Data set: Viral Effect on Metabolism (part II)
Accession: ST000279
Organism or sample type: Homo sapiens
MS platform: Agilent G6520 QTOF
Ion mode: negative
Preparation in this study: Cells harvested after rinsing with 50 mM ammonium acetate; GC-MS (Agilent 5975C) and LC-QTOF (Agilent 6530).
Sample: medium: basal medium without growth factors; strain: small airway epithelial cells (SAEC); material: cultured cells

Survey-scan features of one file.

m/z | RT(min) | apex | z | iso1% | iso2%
460.304 | 13.75 | 2.9e3 | - | - | -
463.293 | 13.77 | 4.2e3 | - | - | -
304.170 | 13.77 | 3.2e3 | - | - | -
432.265 | 13.82 | 3.9e3 | - | - | -
365.227 | 13.84 | 3.8e3 | - | - | -
433.296 | 13.85 | 3.4e4 | - | - | -
514.300 | 13.87 | 4.8e3 | - | - | -
599.378 | 13.94 | 4.1e3 | - | - | -
448.268 | 13.99 | 3.4e3 | - | - | -
445.285 | 14.07 | 2.5e3 | - | - | -
463.293 | 14.10 | 4.5e3 | 1 | 35 | -
609.358 | 14.12 | 2.6e3 | - | - | -
347.212 | 14.14 | 3.1e3 | - | - | -
417.270 | 14.24 | 3.5e3 | - | - | -
253.071 | 14.32 | 3.3e3 | - | - | -
273.241 | 14.40 | 2.6e3 | - | - | -
220.066 | 14.47 | 3.2e3 | - | - | -
291.103 | 14.52 | 3.3e3 | - | - | -
418.253 | 14.54 | 2.7e3 | - | - | -
325.022 | 14.70 | 2.9e3 | - | - | -
351.095 | 14.72 | 2.6e3 | - | - | -
253.021 | 14.75 | 1.1e4 | - | - | -
460.304 | 14.75 | 2.7e3 | - | - | -
982.995 | 14.82 | 3.3e4 | 1 | 20 | -
966.997 | 14.82 | 2.0e4 | 1 | 18 | -
996.012 | 14.82 | 1.2e4 | 1 | 20 | -
1033.988 | 14.82 | 1.0e4 | 1 | 24 | -
1040.038 | 14.82 | 8.5e3 | 1 | 25 | -
1176.234 | 14.82 | 8.1e3 | 1 | 36 | -
955.972 | 14.82 | 7.1e3 | - | - | -
120.037 | 14.82 | 3.9e3 | - | - | -
582.370 | 14.92 | 5.5e3 | - | - | -
271.079 | 14.92 | 2.5e3 | - | - | -
423.275 | 15.09 | 2.5e3 | - | - | -
365.228 | 15.10 | 3.6e3 | - | - | -
449.291 | 15.14 | 6.5e3 | - | - | -
435.286 | 15.14 | 6.2e3 | - | - | -
253.071 | 15.15 | 3.8e3 | - | - | -
132.998 | 15.17 | 2.8e3 | - | - | -
196.995 | 15.22 | 4.7e3 | - | - | -
330.988 | 15.22 | 2.6e3 | - | - | -
388.970 | 15.29 | 2.8e3 | - | - | -
447.274 | 15.34 | 6.0e3 | - | - | -
329.031 | 15.35 | 1.7e4 | 1 | 13 | -
174.958 | 15.35 | 4.1e3 | - | - | -
232.925 | 15.42 | 5.8e3 | - | - | -
434.297 | 15.44 | 1.0e4 | - | - | -
475.302 | 15.44 | 2.8e3 | - | - | -
156.948 | 15.45 | 2.5e3 | - | - | -
476.334 | 15.47 | 5.2e3 | - | - | -
275.107 | 15.47 | 2.7e3 | - | - | -
253.072 | 15.49 | 3.0e3 | - | - | -
609.357 | 15.49 | 2.9e3 | - | - | -
390.254 | 15.52 | 8.5e3 | - | - | -
271.030 | 15.52 | 3.6e3 | - | - | -
155.948 | 15.54 | 2.8e3 | - | - | -
161.046 | 15.54 | 2.6e3 | - | - | -
249.022 | 15.57 | 3.9e3 | - | - | -
288.975 | 15.57 | 2.6e3 | - | - | -
238.979 | 15.59 | 1.1e4 | - | - | -
130.994 | 15.60 | 7.5e3 | - | - | -
187.098 | 15.60 | 3.6e3 | - | - | -
147.031 | 15.60 | 3.2e3 | - | - | -
117.020 | 15.62 | 6.2e3 | - | - | -
152.047 | 15.62 | 2.6e3 | - | - | -
173.081 | 15.62 | 2.5e3 | - | - | -
115.005 | 15.64 | 7.4e3 | - | - | -
364.238 | 15.64 | 2.9e3 | - | - | -
133.015 | 15.65 | 3.3e4 | 1 | 6 | 2
188.983 | 15.74 | 1.3e4 | - | - | -
229.013 | 15.79 | 3.6e3 | - | - | -
253.071 | 15.80 | 3.1e3 | 1 | 24 | -
264.041 | 15.84 | 2.8e3 | - | - | -
265.043 | 15.85 | 4.1e4 | - | - | -
391.250 | 15.85 | 3.1e3 | - | - | -
289.034 | 15.87 | 5.5e3 | - | - | -
96.970 | 15.87 | 3.1e3 | - | - | -
259.023 | 15.89 | 8.6e3 | 1 | 10 | -
784.148 | 15.92 | 1.4e4 | 1 | 36 | -
171.067 | 15.94 | 3.6e3 | - | - | -
118.943 | 15.97 | 2.6e3 | - | - | -
408.281 | 16.07 | 5.9e3 | - | - | -
275.220 | 16.10 | 2.4e4 | - | - | -
258.922 | 16.10 | 2.7e3 | - | - | -
318.262 | 16.19 | 4.5e3 | - | - | -
247.057 | 16.20 | 2.7e3 | - | - | -
165.020 | 16.37 | 8.9e5 | 1 | 8 | 1
121.030 | 16.37 | 7.2e5 | 1 | 8 | 1
77.040 | 16.37 | 4.5e4 | 1 | 8 | -
187.001 | 16.37 | 9.2e3 | - | - | -
353.027 | 16.37 | 6.1e3 | 1 | 20 | -
202.975 | 16.37 | 4.1e3 | - | - | -
249.015 | 16.42 | 3.0e3 | - | - | -
407.280 | 16.44 | 2.0e4 | - | - | -
167.034 | 16.54 | 4.8e3 | - | - | -
276.236 | 16.54 | 3.9e3 | - | - | -
253.085 | 16.55 | 2.8e3 | - | - | -
449.311 | 16.57 | 6.5e3 | - | - | -
416.290 | 16.57 | 5.7e3 | 1 | 37 | -
607.412 | 16.57 | 4.9e3 | - | - | -
